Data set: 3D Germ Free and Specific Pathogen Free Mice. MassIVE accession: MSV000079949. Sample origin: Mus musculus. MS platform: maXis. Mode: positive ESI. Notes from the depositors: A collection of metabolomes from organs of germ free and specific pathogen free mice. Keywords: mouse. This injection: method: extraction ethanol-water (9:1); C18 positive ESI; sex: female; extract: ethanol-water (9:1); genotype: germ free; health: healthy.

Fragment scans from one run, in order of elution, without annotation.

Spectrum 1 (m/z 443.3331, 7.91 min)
{"msms": {"91.0538": 80, "97.9888": 108, "104.1026": 71, "130.0720": 69, "136.9297": 112, "151.0391": 72, "153.1302": 89, "157.0813": 71, "167.0867": 72, "173.0305": 89, "199.0908": 93, "200.8731": 77, "224.0709": 102, "285.0854": 84, "342.3229": 84, "375.0529": 90, "403.2069": 94, "443.3339": 1000}}

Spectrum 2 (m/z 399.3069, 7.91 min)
{"msms": {"96.0504": 132, "119.0767": 92, "129.9904": 81, "154.0491": 94, "184.0656": 88, "192.9984": 118, "227.1432": 114, "296.2929": 94, "320.3871": 83, "321.2808": 112, "324.2199": 59, "329.2358": 53, "337.2152": 77, "343.2246": 206, "357.1587": 67, "362.9713": 83, "399.3056": 1000}}

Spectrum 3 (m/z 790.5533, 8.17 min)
{"msms": {"49.0496": 83, "97.0426": 116, "119.0832": 80, "184.0721": 1000, "185.0727": 241, "186.0789": 105, "294.0764": 83, "324.9935": 93, "341.3033": 92, "419.2580": 92, "449.3750": 80, "512.9991": 82, "559.5322": 88, "585.4089": 88, "603.5447": 99, "605.5500": 168, "606.8897": 112, "787.6074": 85}}

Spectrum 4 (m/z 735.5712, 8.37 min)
{"msms": {"86.0947": 77, "119.0615": 78, "137.0227": 89, "183.9766": 105, "184.0737": 1000, "268.1110": 93, "314.9663": 100, "343.1325": 86, "378.3292": 195, "379.3269": 83, "397.1269": 78, "399.2530": 103, "440.9950": 105, "505.4050": 87, "551.5298": 96, "677.4209": 86, "697.0455": 93, "735.5736": 165}}

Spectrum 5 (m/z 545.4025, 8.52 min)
{"msms": {"150.0903": 101, "169.1616": 89, "184.0711": 82, "219.1411": 79, "229.1310": 120, "242.8529": 92, "251.2385": 98, "256.0506": 80, "273.1044": 110, "305.2562": 117, "349.2190": 82, "377.2120": 82, "385.2734": 96, "435.0170": 89, "444.1275": 89, "466.1399": 84, "526.3400": 84, "545.4011": 1000}}

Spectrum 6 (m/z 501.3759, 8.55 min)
{"msms": {"47.9161": 83, "168.0155": 135, "172.0331": 106, "182.0672": 135, "245.1754": 97, "287.0320": 85, "291.2742": 97, "312.9376": 93, "322.2614": 85, "330.9984": 102, "363.2933": 85, "397.3448": 101, "434.0389": 112, "441.3040": 89, "474.0137": 127, "483.8146": 121, "496.2942": 80, "501.3730": 1000}}

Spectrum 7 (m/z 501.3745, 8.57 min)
{"msms": {"64.0485": 128, "104.9969": 94, "125.0010": 116, "140.9597": 81, "164.9198": 72, "184.0763": 97, "184.8944": 87, "249.7250": 94, "252.8699": 83, "256.2699": 78, "257.2668": 97, "343.2097": 78, "393.1595": 85, "400.1112": 96, "453.2007": 92, "457.2808": 81, "483.3729": 103, "501.3754": 1000}}

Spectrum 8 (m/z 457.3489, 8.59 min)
{"msms": {"84.8945": 101, "109.0707": 81, "112.9156": 90, "115.9671": 87, "135.0843": 78, "176.0213": 113, "179.1048": 109, "204.1061": 83, "221.9957": 106, "225.1612": 81, "227.1042": 88, "249.0373": 99, "249.1756": 80, "263.1541": 94, "283.2657": 121, "285.2162": 80, "353.2314": 126, "457.3495": 1000}}

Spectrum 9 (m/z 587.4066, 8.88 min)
{"msms": {"112.0471": 108, "173.1404": 124, "175.0315": 114, "214.0566": 88, "299.1140": 92, "308.3062": 114, "314.2825": 116, "316.8815": 90, "316.9417": 88, "321.1421": 98, "330.2432": 130, "333.2737": 236, "334.2724": 90, "403.2910": 132, "457.0603": 92, "458.6681": 122, "553.8528": 108, "587.4095": 1000}}

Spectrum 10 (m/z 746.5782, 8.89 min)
{"msms": {"129.0945": 135, "184.0726": 1000, "185.0784": 132, "193.1587": 128, "229.9290": 157, "278.2167": 119, "282.1864": 155, "293.1637": 119, "310.3199": 130, "335.2190": 137, "433.2154": 123, "589.4611": 159, "590.5040": 139, "605.5496": 347, "606.5496": 238, "606.6355": 137, "609.5472": 119, "729.5887": 123}}

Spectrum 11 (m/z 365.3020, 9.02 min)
{"msms": {"75.8901": 488, "79.0498": 737, "91.0498": 688, "95.0865": 1000, "124.9943": 562, "137.0902": 550, "183.1794": 638, "187.1094": 638, "215.1834": 475, "218.8438": 962, "259.1963": 488, "264.2775": 550, "265.2705": 462, "295.1852": 562, "324.3415": 575, "327.3125": 550, "349.3131": 700, "365.3003": 663}}

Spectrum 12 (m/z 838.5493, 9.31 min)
{"msms": {"114.8886": 138, "173.1304": 116, "179.1180": 125, "184.0278": 109, "184.0731": 1000, "185.0840": 218, "355.3014": 120, "498.9590": 113, "577.5188": 105, "652.5583": 107, "653.6269": 105, "655.5632": 191, "656.5678": 131, "777.6085": 116, "836.0359": 116, "836.5482": 116, "836.5977": 191, "838.5453": 164}}

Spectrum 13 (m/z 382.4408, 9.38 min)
{"msms": {"95.0870": 246, "109.1019": 272, "111.1210": 194, "115.0954": 145, "117.9578": 140, "131.0873": 138, "159.1139": 171, "173.1409": 145, "184.0774": 140, "215.1795": 209, "217.0273": 149, "231.2056": 147, "254.9668": 138, "257.2286": 140, "324.3232": 359, "355.1927": 140, "367.2975": 138, "382.4419": 1000}}

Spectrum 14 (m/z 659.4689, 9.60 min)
{"msms": {"117.0851": 97, "168.1470": 105, "227.1253": 110, "257.1169": 97, "333.1102": 92, "340.9819": 100, "342.7571": 100, "352.2469": 92, "380.7992": 104, "409.7918": 102, "427.3600": 120, "467.3121": 100, "495.2655": 220, "548.2437": 94, "551.3271": 189, "607.3981": 147, "656.3898": 97, "659.4641": 1000}}

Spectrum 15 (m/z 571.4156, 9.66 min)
{"msms": {"140.9573": 98, "166.0859": 117, "175.1049": 107, "176.9669": 100, "184.8853": 95, "247.2401": 135, "257.0436": 95, "274.1892": 100, "287.1430": 98, "313.2997": 114, "335.2903": 100, "347.1281": 81, "527.3630": 128, "527.4205": 117, "568.2409": 86, "569.5101": 92, "569.5637": 157, "571.4182": 1000}}

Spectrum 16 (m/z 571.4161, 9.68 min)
{"msms": {"96.9251": 135, "98.8841": 108, "111.0770": 123, "132.0952": 103, "169.0477": 93, "257.2126": 90, "261.1328": 95, "282.2762": 125, "284.8168": 107, "292.1635": 90, "386.3545": 99, "514.2558": 105, "565.1462": 170, "568.3405": 95, "568.3784": 125, "568.5490": 93, "569.3829": 93, "571.4179": 1000}}

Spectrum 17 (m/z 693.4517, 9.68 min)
{"msms": {"85.1034": 86, "95.0904": 80, "113.0952": 72, "173.0513": 88, "175.1286": 81, "184.8909": 79, "211.0926": 135, "255.2366": 72, "264.2645": 78, "365.1596": 80, "505.3534": 69, "506.3522": 88, "598.3936": 81, "664.4812": 93, "690.9862": 70, "691.4368": 95, "691.5038": 317, "693.4528": 1000}}

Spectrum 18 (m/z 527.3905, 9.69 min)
{"msms": {"157.1235": 96, "190.8887": 99, "192.1018": 105, "237.1617": 101, "285.9821": 105, "323.1897": 101, "329.2104": 105, "352.1982": 114, "355.2864": 121, "357.2487": 118, "389.3690": 112, "417.2373": 130, "448.1367": 125, "518.9139": 132, "525.2810": 226, "525.4232": 108, "525.4607": 114, "527.3887": 1000}}

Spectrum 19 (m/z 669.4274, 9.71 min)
{"msms": {"87.0434": 390, "89.0448": 177, "117.0901": 282, "171.1008": 345, "203.1241": 353, "228.1358": 194, "229.1409": 197, "287.1767": 188, "316.1985": 248, "415.2318": 262, "416.2390": 288, "483.3621": 302, "484.3726": 202, "554.4230": 211, "665.5217": 208, "667.3781": 245, "667.4446": 188, "669.4238": 1000}}

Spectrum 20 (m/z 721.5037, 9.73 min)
{"msms": {"184.0730": 949, "184.8944": 157, "186.1371": 169, "248.2383": 201, "255.1668": 159, "307.1691": 154, "363.1378": 152, "390.2246": 157, "495.2656": 169, "551.3284": 417, "579.5222": 198, "595.4990": 174, "607.3898": 466, "663.4420": 245, "685.4313": 1000, "685.5748": 172, "719.4621": 311, "719.6085": 211}}

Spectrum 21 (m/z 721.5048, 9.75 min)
{"msms": {"117.0873": 166, "123.0596": 209, "148.9285": 139, "175.1340": 223, "184.0719": 1000, "312.2945": 153, "329.2310": 146, "404.1855": 137, "425.2504": 166, "428.2892": 177, "552.3368": 144, "552.3893": 213, "578.5200": 292, "579.5267": 139, "607.3799": 218, "608.3947": 177, "643.4169": 141, "685.4418": 269}}

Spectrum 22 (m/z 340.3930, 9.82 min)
{"msms": {"87.0658": 120, "123.1191": 102, "129.0651": 80, "155.8480": 78, "206.9789": 44, "219.2116": 115, "239.1159": 91, "293.2520": 76, "296.2885": 80, "338.3405": 85, "340.3908": 1000}}

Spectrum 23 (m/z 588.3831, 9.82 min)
{"msms": {"107.0519": 186, "115.0762": 189, "117.0916": 186, "157.1217": 219, "181.0949": 204, "184.8918": 222, "202.1598": 169, "206.1361": 207, "206.9017": 181, "209.1983": 169, "284.2771": 172, "310.3513": 184, "342.7755": 186, "421.2303": 260, "426.2309": 172, "539.4590": 175, "567.5450": 178, "588.3809": 1000}}

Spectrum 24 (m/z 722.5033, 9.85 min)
{"msms": {"99.0800": 113, "121.0654": 102, "135.1214": 80, "140.1562": 87, "153.0982": 90, "184.0741": 255, "184.1013": 99, "185.1135": 90, "242.0604": 90, "265.1638": 82, "361.2994": 83, "389.2242": 89, "551.3276": 202, "607.3840": 109, "608.3947": 130, "664.4404": 97, "685.4352": 1000, "686.4254": 163}}

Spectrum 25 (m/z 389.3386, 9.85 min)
{"msms": {"109.1061": 56, "111.0771": 82, "121.0257": 97, "149.0234": 1000, "149.0646": 99, "150.0249": 164, "189.1215": 61, "204.1006": 61, "279.1757": 70, "283.1547": 62, "323.3186": 58, "324.3202": 66, "338.3588": 75, "341.1842": 116, "342.1906": 69, "343.2173": 90, "387.1981": 236, "387.2574": 70}}

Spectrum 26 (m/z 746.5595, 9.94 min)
{"msms": {"87.0584": 166, "116.0852": 145, "135.0544": 141, "184.0737": 1000, "244.1620": 176, "264.2874": 155, "267.2656": 162, "269.1310": 178, "271.1075": 152, "302.1938": 152, "309.2913": 138, "341.3064": 155, "346.7953": 138, "359.2056": 143, "579.3936": 145, "603.5378": 185, "605.5455": 215, "606.5446": 398}}

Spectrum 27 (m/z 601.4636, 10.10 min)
{"msms": {"87.0472": 110, "97.1024": 121, "157.1186": 144, "177.1151": 110, "190.8998": 104, "195.1418": 110, "209.1753": 113, "222.1261": 110, "254.9891": 121, "260.9788": 149, "285.8041": 121, "306.8905": 104, "360.7554": 108, "367.2901": 144, "387.1639": 130, "473.1615": 121, "557.4136": 108, "601.4623": 1000}}

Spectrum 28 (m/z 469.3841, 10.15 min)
{"msms": {"147.0230": 105, "154.0910": 109, "181.0521": 78, "265.2479": 72, "283.1187": 155, "285.1425": 74, "333.0013": 113, "381.3192": 109, "382.3097": 97, "385.1874": 72, "389.1849": 101, "410.1339": 81, "418.4118": 129, "450.2013": 70, "465.6592": 101, "466.5400": 121, "467.5571": 101, "469.3835": 1000}}

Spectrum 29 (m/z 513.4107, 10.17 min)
{"msms": {"121.1026": 88, "151.1442": 63, "175.0314": 78, "184.8829": 66, "263.8157": 63, "269.8357": 56, "283.2558": 191, "286.8368": 64, "345.8370": 58, "349.3206": 64, "371.1577": 62, "426.8026": 82, "427.0970": 68, "442.8045": 56, "490.8006": 57, "511.4036": 61, "511.4545": 71, "513.4088": 1000}}

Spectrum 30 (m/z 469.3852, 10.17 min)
{"msms": {"111.1169": 46, "134.0226": 53, "137.1345": 90, "149.0279": 57, "162.9119": 68, "198.1300": 60, "212.2397": 74, "271.3202": 70, "286.2917": 57, "301.9691": 57, "305.8016": 60, "310.3093": 49, "347.2876": 54, "405.3853": 49, "425.3405": 60, "427.2553": 76, "467.2993": 71, "469.3832": 1000}}

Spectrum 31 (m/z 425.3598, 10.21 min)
{"msms": {"95.0835": 146, "123.0881": 139, "133.0817": 109, "139.1107": 190, "176.0056": 120, "179.0089": 118, "179.1392": 123, "184.8916": 109, "217.0154": 139, "267.0832": 107, "275.2369": 137, "295.1542": 127, "345.6961": 109, "366.1972": 104, "368.3458": 111, "382.7719": 113, "423.2169": 134, "425.3596": 1000}}

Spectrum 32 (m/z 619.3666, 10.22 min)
{"msms": {"179.0674": 138, "181.1215": 149, "181.9517": 225, "184.0789": 135, "186.9108": 138, "190.8996": 194, "203.1217": 177, "217.0447": 161, "333.2005": 138, "349.2348": 144, "363.1671": 132, "455.1576": 161, "495.7889": 141, "561.8098": 132, "573.3651": 180, "601.4363": 141, "617.4272": 220, "619.3681": 1000}}

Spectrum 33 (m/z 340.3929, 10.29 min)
{"msms": {"147.0759": 37, "197.0429": 79, "203.1926": 90, "224.9852": 52, "229.0795": 48, "242.2675": 54, "243.1253": 38, "251.2540": 62, "296.2927": 64, "299.1670": 85, "340.3907": 1000}}

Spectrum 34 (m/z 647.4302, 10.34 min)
{"msms": {"99.0839": 189, "115.0761": 192, "157.1235": 199, "158.1268": 186, "171.0956": 202, "261.1746": 186, "265.2587": 228, "310.9292": 186, "333.3132": 183, "333.7161": 205, "510.9748": 179, "535.3435": 205, "588.5389": 179, "612.5988": 196, "629.4746": 192, "643.5474": 240, "645.5540": 192, "647.4273": 1000}}

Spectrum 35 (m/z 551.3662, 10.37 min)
{"msms": {"108.0517": 712, "117.1087": 726, "142.9421": 712, "190.9080": 891, "211.0597": 1000, "215.1455": 835, "221.0903": 712, "233.1745": 712, "254.2468": 726, "282.3030": 1000, "285.8108": 712, "293.6912": 918, "313.2013": 795, "325.1152": 726, "369.3799": 822, "421.3526": 972, "506.4959": 849, "551.3638": 808}}

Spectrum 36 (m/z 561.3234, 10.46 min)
{"msms": {"84.0450": 119, "107.9712": 140, "114.0954": 115, "134.9759": 123, "176.0692": 121, "197.7721": 130, "226.9576": 117, "300.7821": 113, "310.3084": 132, "323.1722": 180, "327.3360": 113, "363.1837": 180, "389.9423": 136, "515.3188": 136, "557.4280": 134, "559.3796": 297, "559.5197": 251, "561.3235": 1000}}

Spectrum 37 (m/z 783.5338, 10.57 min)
{"msms": {"87.0422": 811, "117.0895": 577, "186.1264": 729, "200.1195": 1000, "203.1293": 982, "229.1402": 604, "230.1461": 622, "242.2956": 622, "258.1646": 766, "261.1737": 658, "284.7064": 648, "302.1418": 685, "316.2080": 567, "341.1949": 613, "350.2799": 595, "376.8028": 577, "452.2849": 613, "723.1702": 613}}

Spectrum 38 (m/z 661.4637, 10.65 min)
{"msms": {"87.0398": 119, "95.0807": 117, "157.1235": 137, "255.0017": 131, "271.0320": 133, "284.8000": 127, "343.7808": 123, "366.9586": 127, "383.2468": 121, "408.9510": 133, "420.9364": 117, "446.8374": 121, "467.3677": 125, "482.3027": 137, "489.3526": 204, "490.3498": 184, "613.6121": 119, "661.4610": 1000}}

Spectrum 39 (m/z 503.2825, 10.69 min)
{"msms": {"107.9691": 113, "137.0158": 81, "184.8881": 108, "185.8905": 92, "200.0906": 99, "285.8075": 85, "302.2109": 81, "304.8256": 94, "336.8649": 104, "341.2132": 81, "347.1357": 81, "371.1518": 83, "417.2416": 90, "457.2773": 387, "461.3411": 85, "496.2588": 112, "501.3835": 103, "503.2814": 1000}}

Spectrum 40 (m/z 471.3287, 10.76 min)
{"msms": {"121.0610": 185, "190.0466": 191, "190.8970": 161, "219.0526": 191, "304.0832": 142, "329.1709": 164, "329.1961": 136, "333.2153": 146, "336.9888": 136, "338.3586": 170, "347.1949": 164, "378.1118": 155, "429.3758": 173, "468.4084": 161, "468.5246": 191, "469.3307": 236, "469.3839": 245, "471.3344": 1000}}

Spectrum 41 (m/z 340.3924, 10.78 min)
{"msms": {"88.0796": 56, "96.0796": 115, "150.9194": 105, "160.0122": 78, "162.0934": 118, "182.0002": 118, "191.0921": 132, "213.1326": 87, "225.1374": 140, "234.1743": 107, "271.7034": 66, "274.9471": 54, "296.2792": 68, "300.1410": 109, "340.3943": 1000}}

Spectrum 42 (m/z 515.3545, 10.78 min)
{"msms": {"176.0638": 166, "185.0648": 169, "241.0378": 157, "253.8762": 157, "273.7880": 149, "283.2716": 166, "307.7967": 160, "379.3575": 160, "381.8002": 146, "456.3506": 160, "457.3278": 160, "469.3072": 178, "475.2779": 143, "493.8395": 149, "498.3644": 155, "512.4996": 198, "513.4200": 248, "515.3536": 1000}}

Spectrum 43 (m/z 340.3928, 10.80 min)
{"msms": {"86.0634": 117, "102.9619": 115, "128.1049": 87, "128.1432": 102, "135.1121": 138, "135.9870": 70, "162.9018": 123, "177.9654": 113, "232.1407": 83, "237.2170": 130, "254.1456": 98, "267.2070": 83, "278.8702": 125, "281.0721": 96, "296.1527": 115, "296.3272": 91, "340.3951": 1000}}

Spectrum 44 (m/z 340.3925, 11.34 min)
{"msms": {"100.9648": 93, "114.0912": 121, "152.9951": 165, "213.0110": 80, "296.2911": 62, "326.9067": 107, "337.0367": 70, "337.1791": 45, "340.3939": 1000}}

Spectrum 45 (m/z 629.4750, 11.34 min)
{"msms": {"148.0348": 114, "176.0614": 106, "218.9290": 149, "235.0088": 139, "270.9735": 108, "342.7645": 102, "348.2815": 118, "356.0555": 114, "371.1675": 149, "425.0746": 135, "459.3882": 122, "525.9847": 137, "560.4314": 102, "570.2434": 114, "573.1903": 139, "627.3087": 135, "627.5673": 137, "629.4744": 1000}}

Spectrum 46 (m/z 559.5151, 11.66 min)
{"msms": {"121.0982": 112, "137.0367": 123, "158.9619": 188, "195.1085": 105, "206.9246": 133, "218.0800": 116, "226.9488": 197, "254.8940": 131, "279.0786": 120, "285.8176": 114, "312.3015": 173, "343.9026": 118, "357.1325": 147, "457.2768": 112, "511.4966": 112, "556.3920": 107, "557.4184": 131, "559.5142": 1000}}

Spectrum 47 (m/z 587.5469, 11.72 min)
{"msms": {"134.9990": 291, "148.9819": 132, "158.9931": 172, "218.9205": 152, "226.9506": 147, "248.1008": 129, "256.9644": 147, "266.8401": 149, "268.8962": 170, "295.1821": 142, "299.1262": 149, "333.1975": 175, "380.9042": 160, "397.1272": 228, "471.3519": 198, "517.4621": 134, "565.3832": 192, "587.5463": 1000}}

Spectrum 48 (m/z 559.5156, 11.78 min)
{"msms": {"87.0454": 60, "90.9759": 108, "106.0670": 63, "158.9661": 68, "160.0299": 87, "176.0639": 54, "183.0665": 53, "185.8878": 53, "216.1060": 56, "216.9220": 62, "226.9458": 70, "344.9948": 54, "458.2937": 60, "514.3329": 67, "515.3201": 58, "555.5663": 53, "556.9963": 60, "559.5146": 1000}}

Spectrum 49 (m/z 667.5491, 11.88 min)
{"msms": {"87.0423": 619, "147.1123": 198, "158.9606": 302, "186.1186": 186, "200.1247": 198, "203.1393": 265, "226.9507": 256, "229.1493": 180, "253.2689": 177, "258.8961": 244, "261.1463": 204, "326.8386": 177, "344.0470": 192, "466.9821": 201, "539.4276": 216, "640.4062": 213, "661.0234": 210, "667.5501": 1000}}

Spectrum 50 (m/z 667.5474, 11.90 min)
{"msms": {"87.0436": 110, "145.0796": 147, "146.9147": 98, "165.1320": 108, "179.1529": 102, "190.0331": 129, "226.9508": 155, "233.1930": 123, "270.2442": 98, "282.3167": 100, "285.2670": 123, "294.9398": 115, "429.0057": 102, "457.1922": 102, "470.1099": 102, "664.4437": 119, "665.5242": 102, "667.5453": 1000}}

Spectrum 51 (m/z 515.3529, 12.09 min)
{"msms": {"101.0605": 138, "106.9553": 115, "161.0196": 113, "176.0648": 124, "216.9249": 122, "216.9776": 111, "242.8435": 115, "278.1370": 113, "279.1989": 122, "318.7863": 117, "325.8039": 119, "363.7898": 107, "469.2834": 126, "469.3512": 164, "469.3899": 128, "492.4886": 130, "513.4184": 157, "515.3563": 1000}}

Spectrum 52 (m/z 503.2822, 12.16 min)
{"msms": {"96.9251": 96, "162.0510": 122, "172.9755": 114, "184.8892": 112, "228.9262": 124, "253.8750": 130, "297.0221": 128, "312.3013": 94, "371.1631": 154, "399.2648": 126, "403.9975": 96, "415.2258": 124, "441.2245": 102, "457.2828": 228, "460.7860": 102, "478.3122": 114, "501.2885": 108, "503.2808": 1000}}

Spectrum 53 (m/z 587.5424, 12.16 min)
{"msms": {"90.9748": 848, "124.0405": 464, "148.9817": 377, "158.9635": 1000, "185.8904": 370, "205.1013": 413, "218.9320": 442, "222.8851": 420, "227.9557": 435, "284.8068": 674, "287.1599": 464, "299.9171": 406, "307.1935": 377, "328.7781": 406, "387.1599": 370, "430.2906": 399, "435.0374": 377, "585.4758": 406}}

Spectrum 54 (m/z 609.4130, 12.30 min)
{"msms": {"80.9487": 100, "87.0484": 169, "113.1017": 119, "148.9795": 102, "180.8704": 103, "216.9187": 116, "226.9547": 103, "228.8994": 123, "239.0576": 103, "252.8797": 109, "310.3095": 111, "342.9083": 116, "357.1515": 119, "357.9108": 109, "359.2809": 111, "542.9971": 102, "588.3710": 121, "609.4137": 1000}}

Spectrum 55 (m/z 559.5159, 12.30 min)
{"msms": {"80.9541": 113, "87.0473": 96, "158.9632": 283, "216.9191": 244, "226.9590": 103, "233.0442": 92, "235.1580": 97, "261.0689": 101, "283.2643": 94, "298.9852": 96, "301.1546": 106, "311.2907": 101, "319.2320": 101, "515.3154": 166, "527.8325": 96, "557.4371": 177, "557.4800": 157, "559.5150": 1000}}

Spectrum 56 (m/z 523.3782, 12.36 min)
{"msms": {"158.9643": 196, "162.9983": 106, "175.1446": 121, "177.0624": 101, "216.9254": 104, "226.8619": 108, "226.9487": 138, "238.1211": 127, "252.8702": 103, "270.9737": 108, "284.9648": 108, "320.9533": 103, "340.9674": 118, "381.3285": 104, "382.3877": 127, "453.3790": 118, "521.4672": 104, "523.3783": 1000}}

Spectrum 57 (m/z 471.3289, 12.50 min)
{"msms": {"80.9469": 97, "89.0561": 107, "107.9670": 128, "108.0600": 169, "136.0449": 111, "158.9654": 130, "162.0454": 138, "162.9957": 93, "175.0340": 138, "184.8891": 89, "194.9280": 121, "233.0410": 91, "234.9781": 101, "311.1257": 132, "329.1710": 97, "424.4431": 103, "469.3804": 123, "471.3284": 1000}}

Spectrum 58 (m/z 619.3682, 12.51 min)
{"msms": {"80.9540": 114, "158.9628": 132, "268.9612": 138, "288.9630": 127, "293.9945": 132, "298.9609": 125, "301.2129": 125, "330.3296": 114, "339.1782": 119, "340.0134": 136, "341.0185": 132, "391.4114": 180, "535.5185": 127, "559.3958": 123, "617.3814": 121, "617.4689": 156, "617.5219": 132, "619.3646": 1000}}

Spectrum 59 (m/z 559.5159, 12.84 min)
{"msms": {"90.9754": 219, "120.0004": 129, "158.9639": 154, "216.9217": 134, "218.0712": 178, "226.9485": 121, "254.1582": 180, "311.2928": 129, "312.3085": 116, "320.8748": 149, "352.9715": 116, "360.4120": 114, "367.9839": 116, "371.8223": 114, "379.2027": 129, "452.9682": 136, "515.3206": 184, "559.5153": 1000}}

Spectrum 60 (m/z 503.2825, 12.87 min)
{"msms": {"101.0746": 140, "132.9902": 140, "158.9587": 118, "174.9999": 111, "184.8892": 109, "208.9427": 105, "231.9894": 107, "300.9546": 118, "311.8276": 107, "399.2303": 520, "421.9816": 107, "437.2048": 124, "457.2741": 393, "458.2868": 118, "459.2772": 109, "488.1446": 140, "501.3367": 109, "503.2805": 1000}}

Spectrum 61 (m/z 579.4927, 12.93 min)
{"msms": {"88.9756": 82, "119.0833": 102, "184.8865": 82, "216.9169": 74, "236.7886": 70, "239.0238": 71, "240.9515": 85, "310.3130": 90, "342.8972": 84, "364.9398": 116, "373.7031": 104, "473.2743": 79, "545.1996": 93, "560.3699": 81, "576.3831": 88, "577.3857": 74, "577.4908": 70, "579.4941": 1000}}

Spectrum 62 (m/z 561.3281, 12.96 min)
{"msms": {"146.0823": 173, "319.1470": 155, "354.2388": 151, "357.1856": 145, "375.3499": 164, "397.2582": 164, "403.4830": 218, "479.8142": 151, "482.1902": 192, "495.7460": 202, "502.2156": 161, "507.3517": 161, "516.3326": 218, "536.3570": 158, "559.3763": 688, "559.4602": 227, "559.5164": 590, "561.3229": 1000}}

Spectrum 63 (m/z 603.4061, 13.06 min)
{"msms": {"180.0373": 112, "282.1197": 112, "317.1011": 129, "459.3710": 89, "465.0210": 148, "473.3306": 96, "535.7354": 103, "537.3909": 1000, "537.4589": 304, "538.3972": 136, "539.3978": 110, "555.3557": 105, "557.3719": 96, "565.5865": 112, "574.3281": 124, "601.4716": 143, "601.5526": 145, "603.4065": 450}}

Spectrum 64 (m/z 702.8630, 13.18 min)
{"msms": {"120.9650": 76, "158.9635": 503, "159.9596": 100, "162.9172": 73, "184.0793": 79, "200.9550": 86, "216.9252": 86, "226.9514": 1000, "227.9517": 107, "228.9597": 90, "234.8169": 75, "253.9051": 86, "259.1231": 73, "321.9479": 75, "351.2371": 91, "362.9286": 564, "375.2074": 77, "430.9141": 172}}
